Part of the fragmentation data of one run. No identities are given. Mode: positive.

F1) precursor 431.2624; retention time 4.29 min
{"peakList": [[121.0959, 4.46], [123.1200, 4.38], [182.1236, 4.06], [209.1151, 5.09], [249.1456, 4.77], [263.1524, 4.46], [291.1958, 4.69], [413.2406, 6.45], [429.2218, 8.11], [431.2636, 100.00]]}

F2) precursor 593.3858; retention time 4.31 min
{"peakList": [[125.0972, 12.40], [155.1057, 6.50], [199.1276, 9.11], [227.1245, 6.50], [283.1511, 6.58], [339.2566, 9.20], [453.2394, 5.48], [590.3354, 9.62], [591.3405, 25.83], [593.3849, 100.00]]}

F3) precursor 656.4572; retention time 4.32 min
{"peakList": [[177.1104, 53.40], [199.1328, 85.05], [215.1257, 55.88], [239.1613, 88.20], [331.1805, 45.95], [503.3299, 47.81], [653.3693, 77.63], [653.3922, 72.68], [654.3365, 42.84], [656.4591, 100.00]]}

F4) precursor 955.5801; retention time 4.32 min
{"peakList": [[133.0878, 3.74], [161.0588, 3.59], [305.2177, 3.52], [323.0913, 4.12], [498.2336, 3.74], [520.7891, 3.45], [951.6319, 5.32], [952.4808, 5.47], [953.5253, 9.06], [955.5825, 100.00]]}

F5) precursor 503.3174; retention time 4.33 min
{"peakList": [[133.0817, 6.59], [143.1065, 6.94], [199.1346, 5.88], [239.1650, 10.83], [483.2816, 6.94], [483.3510, 5.67], [485.2967, 5.74], [487.2852, 9.70], [501.2741, 12.11], [503.3179, 100.00]]}

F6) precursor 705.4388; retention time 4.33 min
{"peakList": [[89.0598, 5.15], [99.0412, 3.48], [137.0921, 3.35], [184.0717, 3.29], [259.1627, 4.64], [606.2930, 5.09], [702.3602, 4.64], [703.3484, 5.35], [703.3909, 13.21], [705.4375, 100.00]]}

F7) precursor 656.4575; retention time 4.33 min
{"peakList": [[145.1026, 46.36], [199.1354, 97.22], [239.1643, 48.05], [321.2487, 82.13], [463.2923, 39.11], [503.3102, 66.50], [603.4067, 44.14], [653.3528, 100.00], [653.3977, 56.98], [654.3482, 49.17]]}

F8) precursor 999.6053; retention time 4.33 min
{"peakList": [[133.0847, 6.54], [473.2824, 3.70], [588.7128, 3.63], [842.4984, 5.76], [995.5160, 7.25], [995.6478, 7.04], [996.5467, 4.69], [996.6539, 3.77], [997.5842, 8.10], [999.6058, 100.00]]}

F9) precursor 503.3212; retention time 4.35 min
{"peakList": [[89.0612, 4.79], [99.0443, 8.37], [141.0882, 5.28], [215.1284, 4.55], [245.1449, 7.07], [483.2776, 4.79], [487.2881, 5.52], [501.2599, 10.16], [501.3096, 7.23], [503.3177, 100.00]]}

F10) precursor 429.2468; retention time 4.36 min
{"peakList": [[125.0936, 20.75], [146.0963, 22.11], [149.0993, 24.49], [151.1113, 19.73], [233.1178, 19.04], [377.2692, 20.75], [395.2826, 28.22], [396.2806, 22.11], [427.2398, 28.91], [429.2456, 100.00]]}

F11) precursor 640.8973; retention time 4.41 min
{"peakList": [[133.0868, 37.35], [165.0909, 38.68], [199.1329, 89.35], [239.1663, 61.35], [637.3242, 57.35], [637.3870, 45.79], [638.3618, 65.76], [638.4010, 48.91], [639.3041, 60.47], [639.3475, 100.00]]}

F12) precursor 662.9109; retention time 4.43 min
{"peakList": [[189.1171, 30.10], [199.1320, 27.42], [239.1633, 32.10], [339.2492, 41.80], [421.1980, 25.76], [586.3441, 40.14], [586.8458, 32.10], [659.3638, 37.79], [660.3699, 29.76], [661.3962, 100.00]]}

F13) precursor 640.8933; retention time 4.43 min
{"peakList": [[133.0861, 86.01], [187.1323, 73.45], [199.1377, 67.84], [239.1636, 96.50], [277.2170, 54.57], [637.3199, 59.46], [637.3690, 78.30], [638.3959, 72.73], [639.3007, 100.00], [639.3688, 62.24]]}

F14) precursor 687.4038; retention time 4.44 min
{"peakList": [[199.1309, 14.37], [239.1631, 14.09], [321.2419, 15.05], [588.8370, 10.39], [684.3874, 16.42], [684.9214, 27.64], [685.3737, 28.32], [685.4169, 23.39], [685.9010, 9.85], [687.4011, 100.00]]}

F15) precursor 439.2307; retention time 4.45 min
{"peakList": [[95.0844, 7.77], [117.0918, 8.46], [157.1240, 10.54], [177.1253, 7.07], [249.1515, 9.57], [285.0235, 8.74], [421.2272, 8.74], [436.2728, 13.17], [437.2614, 22.89], [439.2301, 100.00]]}

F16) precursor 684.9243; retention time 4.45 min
{"peakList": [[89.0605, 83.73], [199.1322, 83.73], [239.1643, 58.92], [321.2425, 73.63], [581.3076, 46.52], [681.4249, 64.36], [682.3326, 55.05], [682.4381, 44.19], [683.3322, 79.07], [683.3776, 100.00]]}

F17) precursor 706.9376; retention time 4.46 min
{"peakList": [[133.0876, 54.04], [179.1422, 44.71], [199.1388, 50.28], [321.2448, 44.71], [339.2525, 47.19], [537.3164, 46.57], [610.3465, 42.83], [703.4062, 50.93], [704.3936, 60.20], [705.3795, 100.00]]}

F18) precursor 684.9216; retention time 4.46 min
{"peakList": [[89.0589, 100.00], [141.0888, 65.33], [199.1312, 86.27], [215.1324, 62.09], [231.1245, 58.07], [239.1654, 57.25], [277.2162, 60.49], [658.3987, 64.51], [681.3054, 71.76], [683.4020, 96.73]]}

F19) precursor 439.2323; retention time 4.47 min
{"peakList": [[139.1126, 13.42], [162.0520, 8.00], [165.0884, 9.47], [233.1435, 8.12], [264.1699, 9.58], [312.1245, 12.29], [423.1157, 8.68], [436.2736, 15.89], [437.2578, 16.24], [439.2316, 100.00]]}

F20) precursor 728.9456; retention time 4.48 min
{"peakList": [[87.0461, 52.03], [89.0603, 100.00], [239.1620, 100.00], [245.0690, 52.85], [277.2245, 50.39], [321.2453, 74.00], [725.4623, 60.97], [727.3607, 56.09], [727.3886, 63.39], [728.9539, 74.79]]}

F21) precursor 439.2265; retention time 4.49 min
{"peakList": [[249.1667, 4.51], [294.1218, 19.60], [312.1314, 14.94], [421.2721, 6.06], [422.2860, 4.51], [423.1228, 10.43], [436.2743, 17.09], [437.2469, 19.46], [437.2771, 13.83], [439.2303, 100.00]]}

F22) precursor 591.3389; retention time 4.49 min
{"peakList": [[125.0945, 40.33], [189.1146, 31.81], [227.1283, 37.06], [367.2486, 28.20], [387.2330, 27.88], [431.2341, 40.33], [573.3219, 47.88], [588.3065, 34.42], [589.3341, 100.00], [591.3401, 72.12]]}

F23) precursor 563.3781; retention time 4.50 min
{"peakList": [[89.0600, 5.21], [133.0889, 5.30], [135.0839, 3.30], [187.1320, 3.25], [193.1192, 4.10], [215.1249, 3.65], [371.1514, 3.70], [560.3124, 3.25], [561.3385, 28.54], [563.3727, 100.00]]}

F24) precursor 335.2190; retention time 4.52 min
{"peakList": [[83.0479, 4.31], [93.0713, 6.47], [141.1293, 4.99], [181.0873, 5.66], [205.1233, 4.45], [221.1520, 8.76], [277.1351, 4.58], [317.2115, 8.89], [333.2024, 7.14], [335.2171, 100.00]]}

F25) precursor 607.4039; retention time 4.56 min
{"peakList": [[125.0932, 4.48], [133.0846, 7.23], [184.0732, 4.25], [215.1274, 5.28], [239.1557, 4.48], [587.3824, 3.79], [604.3450, 5.86], [605.3339, 10.28], [605.3826, 12.34], [607.4052, 100.00]]}

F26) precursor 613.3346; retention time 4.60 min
{"peakList": [[125.0952, 9.33], [199.1338, 11.15], [215.1278, 62.50], [216.1290, 9.53], [508.2895, 9.59], [593.3260, 11.62], [610.3229, 23.51], [610.8383, 18.85], [611.3218, 30.88], [613.3314, 100.00]]}

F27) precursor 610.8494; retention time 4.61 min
{"peakList": [[125.0957, 12.10], [177.1156, 12.10], [215.1289, 71.78], [216.1251, 19.90], [303.1786, 19.09], [607.3467, 16.66], [607.4020, 100.00], [608.3133, 15.72], [608.4100, 47.17], [609.3197, 31.05]]}

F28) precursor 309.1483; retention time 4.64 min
{"peakList": [[133.0679, 24.62], [137.0561, 33.84], [147.0434, 26.61], [147.0797, 19.40], [161.0642, 15.67], [163.0752, 15.42], [235.0760, 22.63], [267.1183, 18.16], [273.1871, 17.91], [309.1512, 100.00]]}

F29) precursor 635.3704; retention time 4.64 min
{"peakList": [[89.0588, 20.07], [125.0955, 17.04], [199.1313, 18.29], [215.1270, 100.00], [227.1251, 20.07], [615.3458, 25.04], [617.3597, 16.69], [632.3318, 22.02], [632.8286, 22.38], [633.3638, 80.43]]}

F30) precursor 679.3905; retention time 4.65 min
{"peakList": [[133.1039, 16.08], [137.0958, 15.31], [215.1289, 100.00], [303.1834, 14.92], [317.2079, 14.34], [659.3670, 20.16], [661.3942, 13.95], [676.3656, 30.81], [676.8618, 31.59], [677.3878, 62.38]]}

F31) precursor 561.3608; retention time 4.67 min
{"peakList": [[125.1010, 6.26], [133.0878, 5.40], [173.1309, 5.17], [227.1234, 8.46], [355.1897, 5.48], [385.2120, 5.56], [399.2006, 7.44], [541.3069, 8.06], [559.3262, 24.58], [561.3535, 100.00]]}

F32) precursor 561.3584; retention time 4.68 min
{"peakList": [[93.0699, 4.90], [245.1381, 4.45], [319.1954, 4.60], [370.2558, 5.12], [413.2191, 4.75], [504.2998, 4.38], [541.3083, 10.53], [545.3486, 4.75], [559.3190, 19.65], [561.3544, 100.00]]}

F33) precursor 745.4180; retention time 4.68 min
{"peakList": [[89.0617, 14.54], [133.0824, 15.86], [215.1278, 100.00], [435.2650, 15.42], [741.5172, 15.20], [742.3849, 14.54], [743.3391, 14.76], [743.4061, 36.35], [743.4315, 38.55], [745.4069, 89.40]]}

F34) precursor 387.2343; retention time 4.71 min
{"peakList": [[121.0395, 4.79], [155.1103, 3.54], [165.1282, 3.54], [369.2588, 3.54], [371.2418, 6.51], [381.2119, 3.35], [385.1314, 4.79], [385.2211, 6.51], [385.2860, 3.54], [387.2350, 100.00]]}

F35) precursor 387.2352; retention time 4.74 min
{"peakList": [[125.0595, 6.96], [193.1246, 8.14], [195.1061, 5.38], [217.1162, 5.12], [309.2088, 5.38], [318.2122, 6.30], [371.2305, 5.64], [380.7155, 4.99], [385.2390, 8.27], [387.2375, 100.00]]}

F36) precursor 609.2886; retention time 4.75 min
{"peakList": [[215.1269, 11.98], [421.1833, 8.88], [423.1936, 11.04], [606.3145, 10.23], [606.3792, 13.05], [607.2717, 13.60], [607.3152, 20.19], [607.3445, 21.80], [607.3885, 18.03], [609.2891, 100.00]]}

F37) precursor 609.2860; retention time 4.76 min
{"peakList": [[89.0606, 6.20], [199.1320, 5.80], [209.0786, 5.61], [215.1281, 7.19], [227.1320, 6.73], [606.3254, 9.23], [606.3834, 9.43], [607.2621, 6.67], [607.3427, 24.87], [609.2881, 100.00]]}

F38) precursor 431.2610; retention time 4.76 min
{"peakList": [[133.0661, 31.86], [134.0624, 7.21], [213.1076, 5.22], [243.1242, 5.85], [297.1352, 15.47], [315.1581, 6.48], [429.2228, 6.48], [429.2700, 10.66], [429.3038, 6.48], [431.2559, 100.00]]}

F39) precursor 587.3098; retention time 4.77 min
{"peakList": [[139.0750, 41.48], [213.1133, 42.04], [215.1320, 34.62], [227.1259, 37.65], [413.2188, 43.41], [415.2282, 38.45], [569.2949, 100.00], [585.3245, 34.89], [585.3602, 40.38], [587.3142, 52.20]]}

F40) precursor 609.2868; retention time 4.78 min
{"peakList": [[215.1274, 11.35], [227.1305, 8.23], [245.1286, 6.34], [423.1986, 10.50], [588.3670, 7.95], [606.3505, 10.22], [606.3940, 16.85], [607.3016, 20.06], [607.3464, 22.61], [609.2888, 100.00]]}

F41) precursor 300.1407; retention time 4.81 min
{"peakList": [[83.0837, 34.30], [97.1020, 40.87], [108.0538, 39.40], [116.1059, 35.03], [134.1185, 50.34], [213.0432, 58.40], [231.0529, 44.53], [245.0733, 100.00], [249.0688, 37.96], [300.1373, 36.50]]}

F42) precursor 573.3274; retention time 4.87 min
{"peakList": [[123.0780, 59.52], [125.0954, 82.67], [227.1270, 72.85], [243.1217, 49.71], [369.2320, 57.23], [385.2211, 79.20], [413.2256, 60.69], [555.3132, 100.00], [570.3424, 57.81], [571.3264, 98.24]]}

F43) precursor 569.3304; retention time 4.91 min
{"peakList": [[153.0908, 6.86], [189.1155, 9.08], [227.1279, 12.65], [381.2254, 7.36], [385.2172, 7.15], [409.2252, 16.30], [553.3215, 9.79], [567.3159, 15.87], [567.3504, 17.58], [569.3275, 100.00]]}

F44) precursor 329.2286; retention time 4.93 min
{"peakList": [[117.0670, 7.63], [139.1111, 10.02], [147.0844, 5.72], [177.0986, 6.36], [225.1958, 6.36], [226.0910, 7.47], [251.1965, 6.20], [292.1736, 6.04], [327.1819, 7.95], [329.2280, 100.00]]}

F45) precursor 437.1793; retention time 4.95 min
{"peakList": [[133.0867, 17.76], [141.0865, 21.50], [145.1044, 16.20], [185.1048, 21.80], [266.1418, 14.01], [295.1852, 17.76], [391.1425, 25.54], [409.1557, 17.76], [414.1564, 28.34], [435.2794, 100.00]]}

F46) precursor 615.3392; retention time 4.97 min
{"peakList": [[101.0590, 86.72], [151.1076, 55.22], [189.1100, 60.16], [227.1244, 82.52], [597.3244, 75.54], [612.3113, 56.64], [612.3565, 74.12], [613.2933, 97.22], [613.3581, 82.52], [615.3428, 100.00]]}

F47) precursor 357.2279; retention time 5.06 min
{"peakList": [[95.0844, 100.00], [123.0885, 55.00], [137.1263, 53.31], [153.0856, 50.00], [169.0856, 51.66], [187.1118, 88.32], [198.1501, 51.66], [239.1602, 58.31], [254.1341, 53.31], [299.1767, 51.66]]}

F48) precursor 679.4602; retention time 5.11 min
{"peakList": [[177.1113, 2.93], [184.0732, 2.86], [215.1306, 2.59], [227.1282, 4.43], [676.4030, 3.19], [677.3079, 3.38], [677.3759, 5.88], [677.4224, 5.81], [677.8996, 3.00], [679.4602, 100.00]]}

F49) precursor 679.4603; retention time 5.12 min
{"peakList": [[184.0754, 4.52], [199.1300, 1.27], [215.1313, 1.62], [471.2988, 1.41], [493.2431, 1.51], [623.3401, 1.47], [624.3503, 1.27], [676.3873, 2.80], [677.3179, 3.52], [679.4609, 100.00]]}

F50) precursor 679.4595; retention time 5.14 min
{"peakList": [[125.0965, 1.82], [133.0993, 1.47], [184.0741, 2.32], [215.1270, 1.23], [453.2463, 1.47], [676.4092, 1.56], [676.4675, 1.10], [677.3914, 2.20], [677.4457, 1.17], [679.4599, 100.00]]}

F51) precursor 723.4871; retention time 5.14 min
{"peakList": [[177.1104, 4.73], [184.0710, 15.21], [215.1250, 3.99], [227.1286, 4.39], [245.1379, 3.59], [707.4324, 3.99], [720.3829, 4.73], [721.3355, 6.67], [721.4217, 8.48], [723.4861, 100.00]]}

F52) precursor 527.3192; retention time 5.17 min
{"peakList": [[93.0708, 61.00], [125.0982, 65.27], [155.1100, 80.14], [355.2213, 82.99], [385.2201, 100.00], [399.2388, 90.07], [453.3301, 54.63], [507.3669, 67.41], [510.3143, 70.93], [525.2996, 58.15]]}

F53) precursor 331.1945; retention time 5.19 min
{"peakList": [[81.0791, 11.80], [95.0843, 18.69], [107.0770, 12.79], [191.1046, 14.43], [277.2149, 15.41], [290.1536, 15.09], [294.2694, 18.69], [294.7463, 13.77], [297.1561, 12.79], [331.1910, 100.00]]}

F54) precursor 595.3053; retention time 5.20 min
{"peakList": [[199.1329, 15.33], [209.1184, 13.87], [211.0945, 10.66], [227.1289, 13.87], [411.2502, 9.64], [577.3578, 12.70], [593.3051, 12.26], [593.3313, 12.70], [593.3677, 11.54], [595.3080, 100.00]]}

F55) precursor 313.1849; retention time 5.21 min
{"peakList": [[91.0545, 43.70], [113.0940, 25.22], [125.0999, 25.68], [149.0579, 32.42], [155.1087, 28.83], [293.2201, 35.13], [294.2108, 36.47], [295.2270, 31.08], [311.2213, 42.33], [313.1856, 100.00]]}

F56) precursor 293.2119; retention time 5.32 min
{"peakList": [[145.1021, 10.09], [163.1107, 12.56], [165.1238, 10.54], [177.1354, 8.29], [183.0388, 10.54], [191.1411, 7.62], [277.1820, 8.29], [291.1930, 9.86], [291.2456, 8.52], [293.2130, 100.00]]}

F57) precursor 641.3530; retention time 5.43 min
{"peakList": [[121.1021, 19.79], [153.0918, 20.32], [227.1289, 100.00], [313.2368, 22.86], [397.2161, 29.22], [415.2349, 46.29], [453.2462, 67.14], [454.2526, 41.02], [623.3507, 52.98], [624.3365, 22.33]]}

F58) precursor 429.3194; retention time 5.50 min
{"peakList": [[93.0706, 11.02], [107.0849, 8.69], [183.1137, 7.63], [233.1533, 11.23], [267.1193, 9.32], [395.3018, 10.17], [403.2031, 9.75], [409.3025, 7.42], [427.2666, 10.80], [429.3178, 100.00]]}

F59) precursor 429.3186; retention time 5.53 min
{"peakList": [[97.1005, 14.44], [101.0553, 9.63], [105.0708, 11.38], [107.0841, 9.84], [109.1016, 14.88], [179.1067, 9.84], [195.1391, 10.28], [427.2383, 14.66], [427.3047, 14.88], [429.3205, 100.00]]}

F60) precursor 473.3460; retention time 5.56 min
{"peakList": [[89.0581, 10.30], [107.0882, 7.75], [149.0950, 6.68], [165.0907, 6.82], [213.1161, 8.56], [315.1913, 6.82], [454.3438, 11.36], [471.3035, 7.49], [471.3475, 14.98], [473.3456, 100.00]]}
